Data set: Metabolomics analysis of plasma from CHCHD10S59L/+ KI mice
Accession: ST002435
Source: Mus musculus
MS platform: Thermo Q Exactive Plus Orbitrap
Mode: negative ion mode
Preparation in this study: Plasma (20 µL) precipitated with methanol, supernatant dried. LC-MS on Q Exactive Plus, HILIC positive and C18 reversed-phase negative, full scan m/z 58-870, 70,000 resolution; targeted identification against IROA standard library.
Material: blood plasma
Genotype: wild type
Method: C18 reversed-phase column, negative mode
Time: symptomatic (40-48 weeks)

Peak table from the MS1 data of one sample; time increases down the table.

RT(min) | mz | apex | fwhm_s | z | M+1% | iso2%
10.67 | 259.155 | 2.0e5 | 4 | - | - | -
10.68 | 118.926 | 3.6e5 | 5 | - | - | -
10.68 | 342.229 | 2.0e5 | 4 | 1 | 27 | -
10.68 | 309.132 | 5.9e5 | 4 | - | - | -
10.69 | 346.235 | 4.2e5 | 4 | 1 | 17 | -
10.69 | 225.113 | 3.6e5 | 5 | - | - | -
10.71 | 141.091 | 2.3e5 | 3 | - | - | -
10.71 | 373.050 | 2.3e5 | 3 | - | - | -
10.71 | 225.074 | 5.8e5 | 3 | - | - | -
10.71 | 276.091 | 4.7e5 | 5 | 1 | 13 | -
10.71 | 305.062 | 4.5e5 | 3 | 1 | 14 | -
10.71 | 299.045 | 2.8e5 | 3 | - | - | -
10.72 | 241.145 | 7.6e5 | 6 | - | - | -
10.72 | 381.192 | 2.0e5 | 27 | 1 | 31 | -
10.72 | 185.118 | 2.5e5 | 4 | - | - | -
10.72 | 448.948 | 2.0e5 | 4 | - | - | -
10.73 | 365.197 | 2.7e5 | 8 | 1 | 24 | -
10.73 | 199.097 | 2.7e5 | 5 | - | - | -
10.73 | 238.078 | 2.7e5 | 3 | - | - | -
10.73 | 275.031 | 2.2e5 | 3 | - | - | -
10.73 | 221.118 | 2.1e5 | 3 | - | - | -
10.73 | 364.227 | 3.2e5 | 7 | 1 | 23 | 33
10.74 | 367.213 | 4.6e5 | 34 | 1 | 23 | -
10.74 | 280.967 | 2.2e5 | 5 | - | - | -
10.74 | 211.058 | 6.9e5 | 8 | - | - | -
10.74 | 241.106 | 3.6e5 | 3 | - | - | -
10.74 | 118.926 | 3.3e5 | 2 | - | - | -
10.74 | 285.171 | 3.1e5 | 5 | - | - | -
10.74 | 305.137 | 3.0e5 | 4 | - | - | -
10.75 | 304.156 | 1.9e5 | 3 | - | - | -
10.75 | 209.118 | 4.7e5 | 3 | 1 | 17 | -
10.75 | 207.102 | 2.9e5 | 4 | - | - | -
10.76 | 253.145 | 8.7e5 | 3 | 1 | 18 | -
10.76 | 367.069 | 4.4e5 | 4 | - | - | -
10.76 | 337.038 | 3.3e5 | 6 | - | - | -
10.76 | 197.118 | 8.1e5 | 3 | 1 | 15 | -
10.76 | 435.057 | 2.4e5 | 4 | - | - | -
10.76 | 475.230 | 2.0e5 | 2 | - | - | -
10.77 | 299.082 | 8.0e5 | 3 | 1 | 12 | -
10.77 | 441.074 | 2.6e5 | 4 | - | - | -
10.77 | 326.234 | 2.2e5 | 3 | - | - | -
10.77 | 610.300 | 3.6e5 | 4 | 1 | 36 | -
10.78 | 373.086 | 7.0e5 | 4 | - | - | -
10.78 | 271.155 | 3.6e5 | 5 | - | - | -
10.78 | 393.229 | 2.5e5 | 4 | - | - | -
10.78 | 378.190 | 2.4e5 | 4 | 1 | 26 | -
10.78 | 301.156 | 2.6e5 | 3 | 1 | 29 | -
10.79 | 311.177 | 2.7e5 | 3 | 1 | 30 | -
10.80 | 221.082 | 2.8e5 | 3 | - | - | -
10.80 | 389.198 | 2.2e5 | 8 | - | - | -
10.80 | 111.019 | 2.2e5 | 51 | - | - | -
10.81 | 322.048 | 1.1e6 | 9 | - | - | -
10.81 | 377.071 | 3.0e5 | 6 | - | - | -
10.81 | 118.926 | 2.9e5 | 1 | - | - | -
10.81 | 245.140 | 2.8e5 | 7 | - | - | -
10.82 | 371.256 | 7.1e5 | 3 | 1 | 23 | -
10.82 | 211.134 | 2.1e5 | 5 | - | - | -
10.83 | 343.159 | 2.7e5 | 3 | 1 | 19 | -
10.83 | 190.948 | 2.5e5 | 6 | - | - | -
10.83 | 389.032 | 6.5e5 | 9 | - | - | -
10.83 | 313.166 | 4.5e5 | 5 | 1 | 23 | -
10.83 | 323.040 | 3.2e5 | 9 | 1 | 21 | -
10.83 | 118.926 | 2.9e5 | 3 | - | - | -
10.83 | 214.087 | 4.4e5 | 3 | 1 | 14 | -
10.83 | 188.951 | 3.7e5 | 6 | - | - | -
10.83 | 183.102 | 2.9e5 | 10 | - | - | -
10.84 | 385.224 | 3.7e5 | 7 | - | - | -
10.84 | 256.939 | 2.8e5 | 5 | - | - | -
10.84 | 256.192 | 5.8e5 | 3 | 1 | 17 | -
10.85 | 494.217 | 2.2e5 | 3 | - | - | -
10.85 | 361.203 | 4.9e5 | 3 | - | - | -
10.85 | 417.214 | 2.3e5 | 6 | - | - | -
10.86 | 285.182 | 4.5e5 | 3 | 1 | 17 | -
10.87 | 267.122 | 3.1e5 | 4 | - | - | -
10.88 | 164.926 | 5.2e5 | 31 | - | - | -
10.88 | 299.149 | 1.9e5 | 3 | - | - | -
10.88 | 180.102 | 8.4e5 | 4 | 1 | 13 | -
10.88 | 638.332 | 2.8e5 | 8 | 1 | 36 | -
10.88 | 333.136 | 6.1e5 | 61 | - | - | -
10.88 | 146.960 | 5.3e5 | 6 | - | - | -
10.88 | 259.155 | 2.1e5 | 6 | - | - | -
10.88 | 470.204 | 1.9e5 | 5 | - | - | -
10.89 | 273.135 | 2.4e5 | 7 | - | - | -
10.89 | 145.050 | 5.6e5 | 16 | - | - | -
10.89 | 358.224 | 3.9e5 | 3 | 1 | 27 | -
10.89 | 248.091 | 2.4e5 | 3 | - | - | -
10.89 | 209.118 | 2.3e5 | 4 | - | - | -
10.89 | 379.224 | 2.1e5 | 6 | 1 | 22 | -
10.90 | 452.923 | 2.4e5 | 10 | - | - | -
10.91 | 146.960 | 5.0e5 | 3 | - | - | -
10.91 | 153.091 | 2.0e5 | 4 | - | - | -
10.91 | 201.149 | 8.6e5 | 3 | 1 | 10 | -
10.92 | 241.145 | 3.0e5 | 4 | - | - | -
10.92 | 249.111 | 6.9e5 | 3 | - | - | -
10.92 | 469.202 | 6.3e5 | 5 | - | - | -
10.92 | 183.138 | 3.9e5 | 3 | - | - | -
10.92 | 373.227 | 3.3e5 | 6 | - | - | -
10.92 | 255.124 | 3.1e5 | 4 | - | - | -
10.92 | 370.223 | 3.0e5 | 5 | 1 | 17 | -
10.92 | 313.120 | 1.3e6 | 4 | - | - | -
